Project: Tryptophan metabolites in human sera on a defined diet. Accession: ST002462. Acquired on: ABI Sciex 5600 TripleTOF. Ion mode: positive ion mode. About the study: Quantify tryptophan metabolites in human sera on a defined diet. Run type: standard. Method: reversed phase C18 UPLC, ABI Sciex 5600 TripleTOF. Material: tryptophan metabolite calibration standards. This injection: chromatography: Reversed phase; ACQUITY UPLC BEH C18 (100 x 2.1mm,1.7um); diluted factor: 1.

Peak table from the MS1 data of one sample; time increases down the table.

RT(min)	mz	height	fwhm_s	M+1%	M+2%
0.16	239.116	3.0e2	11	-	-
0.31	335.168	3.5e2	37	-	-
0.39	372.150	2.8e2	16	-	-
0.54	208.966	7.1e2	25	-	-
0.54	383.343	3.0e2	32	-	-
0.54	199.130	2.8e2	11	-	-
0.54	153.108	2.7e2	9	-	-
0.54	392.338	2.4e2	14	-	-
0.65	84.966	1.9e3	9	-	-
0.65	161.028	1.4e3	9	-	-
0.65	56.968	1.3e3	9	-	-
0.65	61.011	5.6e2	9	-	-
0.65	149.969	4.3e2	14	-	-
0.65	110.018	4.3e2	9	-	-
0.65	219.923	3.7e2	9	-	-
0.65	184.905	3.6e2	9	-	-
0.65	125.998	3.6e2	11	-	-
0.65	104.018	3.4e2	9	-	-
0.65	260.968	2.8e2	11	-	-
0.69	126.979	4.6e2	25	-	-
0.69	465.505	4.0e2	16	-	-
0.69	275.923	3.5e2	48	-	-
0.69	372.148	3.4e2	16	-	-
0.69	351.344	3.1e2	21	-	-
0.69	464.494	2.8e2	16	-	-
0.69	132.015	2.6e2	7	-	-
0.73	122.092	3.5e2	7	-	-
0.85	158.978	4.2e3	64	-	-
0.85	155.196	2.4e2	9	-	-
0.88	128.120	2.8e2	14	-	-
0.96	193.118	4.2e2	21	-	-
1.00	141.002	4.9e2	57	-	-
1.00	242.919	2.5e2	14	-	-
1.08	160.092	2.4e4	9	-	-
1.08	191.102	3.7e3	9	-	-
1.08	221.117	2.6e3	7	-	-
1.08	204.088	2.4e3	7	-	-
1.08	177.121	1.9e3	7	-	-
1.08	162.072	1.3e3	11	-	-
1.08	192.107	9.6e2	11	-	-
1.08	176.089	7.5e2	11	-	-
1.11	237.115	4.1e2	9	-	-
1.15	126.982	5.7e2	41	-	-
1.19	79.027	8.0e4	9	9	14
1.19	64.002	1.3e4	7	-	-
1.19	195.970	6.3e3	9	-	-
1.19	61.014	3.9e3	7	-	-
1.19	62.994	1.7e3	7	-	-
1.19	133.961	1.5e3	9	-	-
1.19	167.971	1.3e3	14	-	-
1.19	101.011	1.2e3	7	-	-
1.19	65.997	9.6e2	7	-	-
1.19	62.022	8.5e2	7	-	-
1.19	193.974	6.4e2	9	-	-
1.19	149.958	5.7e2	9	-	-
1.19	135.960	5.7e2	12	-	-
1.19	90.490	5.5e2	7	-	-
1.57	186.977	7.6e2	18	-	-
1.57	155.098	3.8e2	16	-	-
1.57	128.079	3.3e2	21	-	-
1.57	191.956	3.1e2	11	-	-
1.57	237.967	3.1e2	16	-	-
1.57	177.074	2.8e2	14	-	-
1.57	129.983	2.5e2	30	-	-
1.57	117.970	2.4e2	21	-	-
1.61	141.003	4.9e2	28	-	-
1.61	53.016	3.3e2	41	-	-
1.61	303.921	2.6e2	18	-	-
1.65	96.969	5.1e3	23	-	-
1.65	158.978	4.2e3	23	11	3
1.65	130.979	3.8e3	21	7	-
1.65	352.357	2.0e3	16	-	-
1.65	89.947	1.7e3	28	-	-
1.65	117.946	1.6e3	28	10	-
1.65	195.934	1.1e3	25	-	-
1.65	141.972	1.0e3	25	-	-
1.65	97.976	9.1e2	30	-	-
1.65	128.963	8.0e2	18	-	-
1.65	353.361	7.9e2	39	-	-
1.65	99.977	7.4e2	28	-	-
1.65	208.967	7.0e2	14	-	-
1.65	371.148	6.9e2	12	-	-
1.65	157.982	6.6e2	16	-	-
1.65	115.974	5.9e2	16	-	-
1.65	126.980	5.8e2	14	-	-
1.65	114.981	5.5e2	16	-	-
1.65	262.889	4.7e2	21	-	-
1.65	162.014	4.6e2	23	-	-
1.65	101.973	4.5e2	18	-	-
1.65	225.284	4.3e2	23	25	-
1.65	175.996	4.1e2	21	-	-
1.65	94.973	4.0e2	37	-	-
1.65	391.335	3.9e2	21	-	-
1.65	241.912	3.8e2	11	-	-
1.65	225.986	3.8e2	9	-	-
1.65	205.109	3.5e2	18	-	-
1.65	156.982	3.5e2	14	-	-
1.65	275.921	3.5e2	11	-	-
1.65	372.150	3.2e2	18	-	-
1.65	100.940	3.1e2	16	-	-
1.65	140.002	2.9e2	14	-	-
1.65	335.167	2.9e2	16	-	-
1.65	217.885	2.5e2	14	-	-
1.65	90.954	2.5e2	18	-	-
1.65	341.137	2.5e2	37	-	-
1.65	245.920	2.4e2	30	-	-
1.69	72.942	5.4e2	329	-	-
1.88	129.082	5.4e2	18	-	-
1.88	148.948	3.2e2	12	-	-
2.03	209.116	2.5e4	11	-	-
2.03	192.087	2.4e4	11	16	-
2.03	136.089	6.4e3	9	-	-
2.03	94.073	5.7e3	11	-	-
2.03	146.075	3.7e3	9	-	-
2.03	163.104	2.3e3	7	-	-
2.03	174.074	2.1e3	7	19	-
2.03	120.056	1.7e3	7	10	-
2.03	150.070	1.3e3	9	15	-
2.03	164.088	7.5e2	9	-	-
2.03	211.121	5.9e2	7	-	-
2.03	191.103	4.5e2	16	-	-
2.03	59.053	3.9e2	71	-	-
2.03	91.061	3.2e2	14	-	-
2.03	117.068	3.2e2	11	-	-
2.46	144.095	2.8e4	11	-	-
2.49	145.098	6.4e3	9	-	-
2.49	161.124	2.8e3	9	16	4
2.49	143.087	8.6e2	9	-	-
2.49	143.645	8.1e2	9	-	-
2.49	132.093	5.3e2	9	-	-
2.49	115.065	4.0e2	16	-	-
2.49	117.081	3.2e2	9	-	-
2.53	391.334	2.9e2	71	36	-
2.57	162.072	9.2e2	9	-	-
2.57	180.085	9.1e2	12	-	-
2.57	258.917	3.8e2	44	-	-
2.57	262.888	3.1e2	55	-	-
2.72	217.130	5.0e2	23	-	-
2.72	465.506	3.4e2	9	-	-
2.72	172.011	3.2e2	14	-	-
2.72	358.249	2.9e2	14	-	-
2.72	110.970	2.8e2	21	-	-
2.72	354.366	2.5e2	14	-	-
2.72	217.885	2.4e2	55	-	-
2.80	341.136	3.0e2	21	-	-
2.95	335.167	2.6e2	18	-	-
2.99	162.072	9.8e3	9	-	-
3.03	155.098	2.5e2	18	-	-
3.07	188.091	4.9e4	9	20	-
3.07	205.120	2.3e4	7	-	-
3.07	146.075	3.8e3	7	-	-
3.07	144.095	2.0e3	7	-	-
3.07	160.093	3.4e2	7	-	-
3.07	115.063	2.5e2	11	-	-
3.26	303.922	3.3e2	25	-	-
3.57	117.970	3.5e2	16	-	-
3.57	384.351	2.8e2	16	-	-
3.57	372.148	2.5e2	14	-	-
3.57	246.892	2.5e2	18	-	-
3.61	146.075	8.4e2	7	-	-
3.80	145.944	1.3e3	51	14	-
3.80	124.977	1.1e3	99	-	-
3.80	186.977	1.0e3	14	-	-
3.80	236.967	6.6e2	9	-	-
3.80	208.967	6.6e2	12	-	-
3.80	136.075	6.2e2	28	-	-
3.80	100.965	5.4e2	9	-	-
3.80	353.361	5.1e2	28	-	-
3.80	161.030	4.9e2	21	-	-
3.80	149.107	4.6e2	12	-	-
3.80	149.038	4.5e2	28	-	-
3.80	358.245	4.1e2	12	-	-
3.80	261.163	4.1e2	7	-	-
3.80	313.183	4.0e2	11	-	-
3.80	219.200	3.9e2	28	-	-
3.80	84.966	3.6e2	113	-	-
3.80	167.935	3.3e2	23	-	-
3.80	234.009	3.3e2	41	-	-
3.80	195.141	2.9e2	9	-	-
3.80	205.109	2.9e2	46	-	-
3.80	258.129	2.7e2	12	-	-
3.80	107.960	2.6e2	30	-	-
3.80	142.980	2.5e2	37	-	-
3.80	234.118	2.5e2	23	-	-
3.80	172.010	2.5e2	14	-	-
3.80	253.212	2.5e2	9	-	-
3.84	55.011	3.1e2	41	-	-
3.95	275.924	3.2e2	41	-	-
3.99	241.281	2.7e2	28	-	-
4.03	190.954	4.6e2	14	-	-
4.03	114.102	4.0e2	16	-	-
4.03	391.335	3.6e2	16	-	-
4.03	303.919	3.1e2	21	-	-
4.14	188.055	8.6e3	9	-	-
4.14	228.053	4.7e3	9	-	-
4.14	206.068	4.6e3	9	-	-
4.14	160.056	2.6e3	9	-	-
4.14	132.057	2.4e3	7	-	-
4.14	69.999	2.9e2	103	-	-
4.37	146.074	8.4e2	9	-	-
4.41	162.071	8.4e2	9	-	-
4.60	107.960	2.9e2	23	-	-
4.60	243.914	2.8e2	21	-	-
4.68	140.106	2.6e2	30	-	-
4.68	90.514	2.4e2	21	-	-
4.76	171.118	4.0e2	14	-	-
4.76	156.982	3.8e2	30	-	-
4.76	341.139	2.5e2	16	-	-
4.79	96.969	4.7e3	78	-	-
4.79	112.966	3.0e3	30	-	-
4.79	126.981	4.4e2	16	-	-
4.83	352.357	1.6e3	18	33	-
4.83	126.973	7.9e2	16	-	-
4.83	208.967	7.7e2	25	-	-
4.83	140.083	5.0e2	9	-	-
4.83	162.013	4.1e2	9	-	-
4.83	109.111	4.1e2	12	-	-
4.83	313.180	4.1e2	28	-	-
4.83	175.996	3.7e2	28	-	-
4.83	241.280	3.6e2	28	-	-
4.83	225.984	3.5e2	9	-	-
4.83	303.922	3.2e2	12	-	-
4.83	125.997	3.1e2	9	-	-
4.83	149.107	3.1e2	46	-	-
4.83	351.349	3.0e2	14	-	-
4.83	196.909	2.9e2	12	-	-
4.83	172.995	2.9e2	12	-	-
4.83	144.115	2.8e2	14	-	-
4.83	140.001	2.7e2	25	-	-
4.83	218.953	2.6e2	23	-	-
4.91	206.068	3.8e4	7	17	-
4.91	220.049	5.2e3	7	19	-
4.91	407.105	2.4e3	7	-	-
4.91	222.065	1.7e3	7	-	-
4.91	242.034	1.5e3	7	-	-
4.91	178.069	1.4e3	7	-	-
4.91	160.056	1.3e3	7	-	-
4.91	305.000	1.2e3	9	-	-
4.91	132.057	9.6e2	7	-	-
5.10	146.075	8.7e2	12	-	-
5.10	126.977	5.5e2	25	-	-
5.18	215.150	5.1e2	16	-	-
5.18	313.182	3.6e2	12	-	-
5.18	128.982	2.8e2	18	-	-
5.22	162.071	1.2e5	9	-	-
5.22	190.070	7.9e4	7	16	-
5.22	163.075	3.0e4	11	-	-
5.22	195.102	1.1e4	9	15	-
5.22	144.058	5.8e3	7	11	-
5.22	116.060	1.4e3	7	-	-
5.22	178.068	3.4e2	7	-	-
5.22	165.081	2.6e2	11	-	-
5.25	172.057	2.1e3	9	-	-
5.25	212.056	8.6e2	9	-	-
5.41	126.974	5.1e2	18	-	-
5.45	145.944	1.2e3	51	10	-
5.45	130.062	3.8e2	16	-	-
5.52	195.934	9.6e2	46	-	-
5.52	186.977	7.8e2	46	22	-
5.52	159.980	4.8e2	30	-	-
5.52	141.002	4.4e2	30	-	-
5.52	335.167	4.1e2	53	34	-
5.52	239.118	3.6e2	18	-	-
5.52	341.136	3.1e2	23	-	-
5.52	371.367	3.0e2	16	-	-
5.52	234.121	2.9e2	18	-	-
5.52	135.958	2.7e2	18	-	-
5.52	245.919	2.6e2	9	-	-
5.52	126.067	2.5e2	18	-	-
5.52	217.886	2.5e2	37	-	-
5.60	174.074	4.2e2	9	-	-
5.60	262.889	2.6e2	23	-	-
5.71	134.072	4.7e4	7	-	-
5.71	233.005	4.5e3	7	-	-
5.71	234.009	1.5e3	9	-	-
5.71	136.076	8.8e2	11	-	-
6.10	275.194	3.0e2	14	-	-
6.10	225.985	2.6e2	34	-	-
6.17	186.241	1.4e3	12	19	-
6.17	341.138	3.0e2	14	-	-
6.17	142.980	2.9e2	39	-	-
6.25	218.049	6.4e2	18	-	-
6.29	171.119	4.3e2	14	-	-
6.33	115.974	1.0e3	32	-	-
6.33	236.967	7.7e2	21	-	-
6.33	128.963	7.6e2	23	-	-
6.33	126.972	6.3e2	14	-	-
6.33	217.131	4.9e2	39	-	-
6.33	335.167	4.7e2	51	-	-
6.33	190.954	4.6e2	30	-	-
6.33	313.184	3.8e2	16	-	-
6.33	279.126	3.7e2	23	-	-
6.33	241.280	3.7e2	21	-	-
6.33	353.361	3.6e2	21	-	-
6.33	140.083	3.2e2	30	-	-
6.33	97.963	3.1e2	21	-	-
6.33	205.108	3.0e2	25	-	-
6.33	161.029	2.9e2	25	-	-
6.33	204.070	2.8e2	16	-	-
6.33	275.923	2.5e2	25	-	-
6.33	270.312	2.5e2	14	-	-
6.33	215.996	2.4e2	11	-	-
6.44	206.105	3.6e4	9	15	-
6.44	130.077	9.6e3	9	12	-
6.44	188.091	7.5e3	9	14	-
6.44	228.090	5.4e3	9	-	-
6.44	160.092	5.2e3	9	-	-
6.44	146.074	3.1e3	9	14	-
6.44	118.076	1.5e3	9	-	-
6.44	222.102	1.3e3	11	-	-
6.44	176.089	6.0e2	9	-	-
6.44	144.095	3.3e2	12	-	-
6.44	204.089	3.2e2	25	-	-
6.48	391.335	2.8e2	37	-	-
6.52	239.117	6.3e2	23	-	-
6.52	55.011	3.4e2	18	-	-
6.52	69.998	3.3e2	34	-	-
6.63	162.072	1.0e4	7	-	-
6.63	144.059	4.4e3	7	19	-
6.63	261.003	2.9e3	7	-	-
6.63	236.195	5.2e2	25	-	-
6.63	217.006	2.9e2	18	-	-
6.63	174.001	2.7e2	11	-	-
6.71	241.133	1.0e3	14	25	-
6.71	371.149	3.7e2	55	-	-
6.71	145.969	2.7e2	41	-	-
6.71	109.111	2.5e2	9	-	-
6.75	146.074	6.3e4	9	15	-
6.75	118.076	1.7e4	9	11	-
6.75	117.067	1.1e3	12	-	-
6.75	91.061	7.2e2	9	-	-
6.75	126.981	2.7e2	14	-	-
7.09	149.059	2.7e2	14	-	-
7.13	158.977	4.2e3	14	12	3
7.13	273.200	5.8e2	28	-	-
7.13	100.965	5.1e2	14	-	-
7.13	140.106	3.0e2	11	-	-
7.13	229.168	2.8e2	18	-	-
7.17	115.974	1.1e3	14	-	-
7.17	335.168	6.0e2	23	-	-
7.17	236.966	5.5e2	11	-	-
7.17	208.967	5.3e2	11	-	-
7.17	190.954	4.9e2	11	-	-
7.17	167.935	4.9e2	9	-	-
7.17	156.982	4.4e2	14	-	-
7.17	141.002	4.4e2	14	-	-
7.17	117.970	4.3e2	11	-	-
7.17	371.147	4.0e2	11	-	-
7.17	391.336	3.6e2	30	-	-
7.17	220.207	3.1e2	21	-	-
7.17	206.107	2.7e2	14	-	-
7.17	258.917	2.7e2	14	-	-
7.17	172.994	2.6e2	9	-	-
7.17	175.995	2.5e2	16	-	-
7.17	149.107	2.5e2	14	-	-
7.21	133.097	8.8e2	9	-	-
7.21	181.118	5.5e2	11	-	-
7.25	199.116	2.9e2	18	-	-
7.29	176.089	3.4e4	9	-	-
7.29	130.077	3.3e4	9	12	-
7.29	146.075	6.3e3	9	-	-
7.29	118.076	1.4e3	9	-	-
7.29	203.025	1.2e3	9	19	-
7.29	97.976	1.1e3	9	-	-
7.29	141.973	1.1e3	16	-	-
7.29	117.068	5.0e2	9	-	-
7.32	185.135	7.9e2	11	-	-
7.36	148.090	1.2e5	9	-	-
7.36	247.022	6.8e3	9	-	-
7.36	248.027	2.2e3	9	-	-
7.36	219.022	1.5e3	7	-	-
7.36	260.055	1.3e3	9	-	-
7.36	150.097	1.0e3	9	-	-
7.36	120.092	9.6e2	9	-	-
7.36	119.083	3.5e2	7	-	-
7.51	146.075	1.3e3	9	-	-
7.63	145.944	1.2e3	11	-	-
7.63	186.977	7.8e2	11	-	-
7.63	300.182	7.7e2	11	-	-
7.63	126.974	7.3e2	11	-	-
7.63	239.117	4.5e2	9	-	-
7.63	335.167	4.4e2	25	-	-
7.63	220.137	4.0e2	11	-	-
7.63	130.062	3.9e2	11	-	-
7.63	94.973	3.7e2	11	-	-
7.63	199.118	3.7e2	9	-	-
7.63	257.167	3.5e2	16	-	-
7.63	149.107	2.6e2	23	-	-
7.86	352.356	9.0e2	23	-	-
7.86	195.933	7.3e2	21	-	-
7.86	236.966	6.3e2	7	-	-
7.86	208.966	6.1e2	11	-	-
7.86	190.954	3.6e2	37	-	-
7.86	140.107	3.6e2	12	-	-
7.86	391.335	3.5e2	28	-	-
7.86	313.182	2.9e2	23	-	-
7.86	341.136	2.7e2	14	-	-
7.90	69.998	4.1e2	30	-	-
7.90	175.995	2.5e2	25	-	-
7.94	126.971	4.8e2	18	-	-
